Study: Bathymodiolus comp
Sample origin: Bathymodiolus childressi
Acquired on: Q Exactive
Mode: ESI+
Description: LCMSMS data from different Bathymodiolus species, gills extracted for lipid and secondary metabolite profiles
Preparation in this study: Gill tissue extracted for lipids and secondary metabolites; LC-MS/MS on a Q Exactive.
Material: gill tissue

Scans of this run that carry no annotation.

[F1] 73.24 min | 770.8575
mass <- c(90.9770, 158.9639, 184.0732, 216.9225, 226.9514, 468.7372, 482.7543, 496.7700, 498.7515, 516.7625)
rel <- c(388, 327, 485, 230, 999, 222, 499, 361, 127, 135)

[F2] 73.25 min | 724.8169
mass <- c(80.9483, 90.9770, 158.9641, 216.9221, 226.9515, 454.7234, 468.7364, 482.7527, 562.6910, 576.7059)
rel <- c(360, 999, 591, 390, 590, 616, 568, 746, 256, 259)

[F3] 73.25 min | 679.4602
mass <- c(80.9485, 90.9771, 148.0138, 158.9640, 216.9233, 226.9512, 534.6615, 562.6901, 576.7078, 679.4603)
rel <- c(38, 101, 24, 49, 29, 48, 25, 43, 54, 999)

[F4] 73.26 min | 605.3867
mass <- c(62.9827, 80.9483, 82.9452, 90.9770, 158.9640, 171.8341, 206.8936, 216.9226, 226.9505, 605.3875)
rel <- c(6, 80, 7, 88, 57, 6, 21, 112, 49, 999)

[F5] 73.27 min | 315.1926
mass <- c(90.9772, 102.9485, 144.9951, 163.0057, 254.2119, 254.2480, 255.1576, 255.2147, 268.2637, 269.2665)
rel <- c(71, 90, 79, 89, 999, 595, 61, 79, 51, 346)

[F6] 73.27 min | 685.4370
mass <- c(80.9483, 82.9453, 90.9771, 158.9639, 216.9228, 218.9198, 226.9518, 498.2222, 545.4540, 685.4354)
rel <- c(111, 48, 207, 134, 200, 145, 219, 11, 11, 999)

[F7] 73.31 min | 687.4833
mass <- c(80.9484, 82.9456, 90.9770, 151.9854, 158.9640, 169.9951, 216.9244, 218.9199, 226.9514, 687.4805)
rel <- c(186, 41, 359, 39, 220, 189, 128, 146, 262, 999)

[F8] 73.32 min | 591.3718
mass <- c(80.9483, 90.9771, 158.9638, 216.9222, 218.9190, 226.9507, 279.9208, 294.8775, 545.3607, 591.3711)
rel <- c(74, 165, 67, 44, 10, 69, 10, 10, 43, 999)

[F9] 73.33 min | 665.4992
mass <- c(90.9771, 130.0029, 148.0134, 158.9644, 198.9570, 226.9512, 540.4747, 541.4800, 558.4859, 559.4894)
rel <- c(195, 226, 999, 84, 97, 132, 655, 82, 785, 121)

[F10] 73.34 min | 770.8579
mass <- c(90.9770, 158.9639, 184.0732, 216.9231, 226.9515, 468.7389, 482.7533, 496.7700, 498.7499, 516.7588)
rel <- c(325, 300, 467, 204, 999, 216, 489, 377, 164, 108)

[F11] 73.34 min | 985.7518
mass <- c(80.9486, 90.9771, 158.9643, 216.9228, 226.9514, 609.2596, 609.7514, 610.2575, 610.7586, 985.7541)
rel <- c(23, 110, 75, 44, 115, 11, 21, 22, 10, 999)

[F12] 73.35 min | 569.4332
mass <- c(62.9825, 80.9484, 82.9454, 90.9770, 158.9641, 216.9234, 226.9514, 228.9553, 383.1655, 489.2857)
rel <- c(61, 345, 267, 999, 455, 61, 332, 56, 71, 225)
